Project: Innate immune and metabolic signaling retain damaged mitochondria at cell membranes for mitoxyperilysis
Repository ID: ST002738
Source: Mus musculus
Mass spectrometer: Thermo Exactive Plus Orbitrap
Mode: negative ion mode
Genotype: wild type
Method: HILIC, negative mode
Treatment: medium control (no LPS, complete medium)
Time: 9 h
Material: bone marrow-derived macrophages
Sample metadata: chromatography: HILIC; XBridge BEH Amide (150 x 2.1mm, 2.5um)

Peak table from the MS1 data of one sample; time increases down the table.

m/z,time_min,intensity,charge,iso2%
94.9250,0.17,8.7e4,-,-
134.8947,0.21,3.1e5,-,-
136.8916,0.21,7.7e4,-,-
216.8535,0.21,4.2e4,-,-
114.9357,0.26,6.2e5,-,-
201.9060,0.26,8.4e4,-,-
92.9279,0.63,4.1e4,-,-
99.9257,0.76,5.2e4,-,-
99.9257,1.05,4.4e4,-,-
161.9136,1.35,1.7e5,-,-
135.9451,1.39,1.2e5,-,-
99.9257,1.43,3.9e4,-,-
146.9660,2.07,6.2e5,-,-
99.9257,2.07,4.0e4,-,-
248.9729,2.11,4.0e4,-,-
489.2771,2.15,1.2e6,1,4
411.0873,2.15,4.3e5,1,-
98.9490,2.15,3.1e5,-,-
161.0244,2.15,2.6e5,1,-
280.9520,2.15,1.6e5,-,-
557.1610,2.15,9.8e4,1,-
283.1097,2.15,8.9e4,-,-
100.9460,2.15,6.9e4,-,-
243.9676,2.15,6.2e4,-,-
299.9424,2.15,5.9e4,-,-
105.9894,2.19,6.2e5,-,-
435.9574,2.19,3.4e5,1,-
230.9966,2.19,1.5e5,1,30
62.9848,2.19,7.6e4,-,-
137.9667,2.19,5.2e4,-,-
112.9880,2.19,4.5e4,-,-
138.9706,2.19,3.8e4,-,-
201.0227,2.23,7.4e5,-,-
215.0383,2.23,4.1e5,1,-
349.2417,2.23,3.9e5,1,-
248.9894,2.23,2.0e5,1,9
377.2729,2.23,1.3e5,-,-
214.0719,2.23,8.0e4,-,-
199.0070,2.23,7.9e4,-,-
351.2209,2.23,6.5e4,-,-
363.2572,2.23,4.8e4,-,-
257.0485,2.23,4.7e4,-,-
206.9523,2.23,3.9e4,-,-
271.9844,2.23,3.9e4,-,-
203.0019,2.28,9.9e5,1,3
321.2104,2.28,7.0e5,1,-
279.1632,2.28,5.0e5,1,-
337.2053,2.28,2.8e5,1,-
307.1946,2.28,2.1e5,1,-
335.2259,2.28,1.9e5,1,-
370.0753,2.28,1.7e5,1,-
381.2315,2.28,1.5e5,-,-
183.0155,2.28,1.4e5,-,-
146.9875,2.28,1.2e5,-,-
79.9568,2.28,1.2e5,-,-
188.0066,2.28,8.5e4,-,-
423.2783,2.28,8.0e4,-,-
395.2472,2.28,7.9e4,-,-
217.0174,2.28,7.6e4,1,-
197.0310,2.28,6.8e4,-,-
269.1391,2.28,6.7e4,-,-
347.2260,2.28,5.9e4,-,-
225.0623,2.28,5.6e4,-,-
93.0343,2.28,4.5e4,-,-
211.0466,2.28,4.5e4,-,-
323.1895,2.28,4.4e4,-,-
281.0592,2.32,3.9e5,2,-
353.2002,2.32,3.1e5,1,-
227.9971,2.32,1.7e5,-,-
197.0203,2.32,8.1e4,-,-
365.1638,2.32,5.5e4,-,-
425.2576,2.32,4.7e4,-,-
369.0438,2.32,4.4e4,-,-
371.0595,2.36,1.2e6,1,4
337.0539,2.36,3.1e5,1,-
146.9084,2.36,2.0e5,-,-
252.0731,2.36,1.5e5,-,-
272.1190,2.36,1.5e5,2,-
168.9996,2.36,1.4e5,-,-
209.0852,2.36,1.3e5,-,-
463.2883,2.36,1.1e5,-,-
397.2264,2.36,9.6e4,-,-
287.1425,2.36,9.1e4,2,-
237.1163,2.36,8.7e4,-,-
229.0537,2.36,6.6e4,-,-
183.0047,2.40,7.4e5,1,-
213.9638,2.40,7.1e5,1,7
118.9925,2.40,6.1e5,-,-
162.9825,2.40,5.7e5,-,-
158.9391,2.40,2.8e5,-,-
140.0353,2.40,2.7e5,1,-
154.9842,2.40,1.9e5,-,-
181.0176,2.40,1.8e5,1,-
167.0019,2.40,9.7e4,-,-
216.9941,2.40,8.3e4,-,-
279.1269,2.40,6.1e4,-,-
280.1345,2.40,5.5e4,-,-
196.0614,2.40,4.7e4,-,-
305.0452,2.40,3.8e4,-,-
200.9994,2.44,1.2e6,1,29
181.0540,2.44,2.2e5,-,-
161.9867,2.44,1.9e5,-,-
265.0747,2.44,1.9e5,1,-
168.9814,2.44,1.2e5,-,-
351.1634,2.44,8.9e4,-,-
231.0330,2.44,8.7e4,-,-
274.1248,2.44,8.1e4,2,-
157.1233,2.44,6.4e4,1,-
99.9257,2.44,4.4e4,-,-
212.0023,2.48,8.8e5,1,3
226.0179,2.48,2.9e5,1,-
133.9917,2.48,8.7e4,-,-
79.9568,2.48,7.5e4,-,-
355.0645,2.48,6.9e4,1,-
96.9599,2.48,6.3e4,-,-
239.0958,2.48,6.1e4,-,-
250.0752,2.48,5.6e4,-,-
166.0223,2.48,4.0e4,-,-
191.1077,2.48,3.9e4,-,-
152.9863,2.52,9.1e4,-,-
167.0383,2.52,6.1e4,-,-
199.0280,2.52,3.8e4,-,-
481.2990,2.52,3.8e4,1,-
196.0108,2.57,5.3e5,-,-
230.0126,2.57,1.2e5,1,-
298.9993,2.57,4.9e4,-,-
353.2154,2.57,3.8e4,1,-
242.0128,2.61,4.4e5,1,4
135.9451,2.61,8.9e4,-,-
273.1338,2.61,8.4e4,1,-
281.1425,2.61,6.8e4,1,-
483.1691,2.61,4.3e4,-,-
236.0961,2.65,1.0e6,1,3
84.9510,2.65,4.4e5,-,-
183.0117,2.65,5.7e4,-,-
99.9257,2.65,5.3e4,-,-
171.1390,2.65,4.1e4,1,-
269.0849,2.65,4.0e4,-,-
153.0226,2.65,3.9e4,-,-
297.0760,2.65,3.7e4,-,-
188.9863,2.69,2.6e5,1,-
251.0956,2.69,2.6e5,1,-
255.0694,2.69,5.2e4,-,-
222.0770,2.69,4.2e4,-,-
139.0071,2.73,3.9e5,1,3
197.0488,2.73,1.2e5,-,-
181.9917,2.73,1.1e5,-,-
259.1112,2.73,6.9e4,2,-
241.0538,2.73,5.5e4,-,-
397.2052,2.77,3.8e4,-,-
125.9001,2.82,1.2e5,-,-
141.0170,2.86,2.9e5,1,-
213.0323,2.86,2.4e5,1,26
121.0295,2.86,1.8e5,-,-
183.0331,2.86,4.6e4,-,-
96.9600,2.90,4.2e4,-,-
473.2823,2.94,2.8e5,1,-
146.9660,2.94,1.7e5,-,-
227.0382,2.94,4.7e4,1,-
124.9914,2.98,6.2e5,-,-
315.1364,2.98,1.7e5,-,-
119.9469,2.98,5.3e4,-,-
283.1370,2.98,4.0e4,-,-
197.0124,3.03,4.4e4,-,-
204.9730,3.07,1.2e5,-,-
277.1441,3.07,7.1e4,-,-
365.0562,3.07,4.7e4,-,-
207.0120,3.11,3.1e5,1,4
213.0226,3.11,7.2e4,-,-
213.0438,3.15,1.4e5,-,-
306.0894,3.15,8.3e4,-,-
263.0705,3.15,5.7e4,-,-
447.0147,3.15,4.8e4,-,-
307.0394,3.15,4.3e4,-,-
637.1854,3.19,1.8e5,1,10
250.0634,3.19,1.2e5,1,-
310.1043,3.19,1.1e5,-,-
311.0916,3.19,9.3e4,-,-
161.0242,3.19,7.2e4,-,-
293.1794,3.19,5.5e4,-,-
187.0396,3.19,5.4e4,-,-
407.0224,3.19,4.6e4,-,-
441.0625,3.19,4.3e4,-,-
76.9010,3.19,4.1e4,-,-
227.9971,3.23,7.9e4,-,-
111.9751,3.23,6.7e4,-,-
79.9569,3.23,6.2e4,-,-
60.0166,3.23,5.5e4,-,-
215.0019,3.23,5.2e4,-,-
307.1562,3.23,3.8e4,-,-
250.0609,3.23,3.8e4,-,-
180.0336,3.27,1.0e5,-,-
125.9288,3.31,1.8e5,-,-
392.0749,3.31,1.6e5,1,-
357.1011,3.31,1.6e5,-,-
199.0069,3.31,1.5e5,1,-
166.0144,3.31,4.3e4,-,-
114.9363,3.43,7.6e5,-,-
126.9049,3.43,8.4e4,-,-
129.0193,3.43,7.3e4,-,-
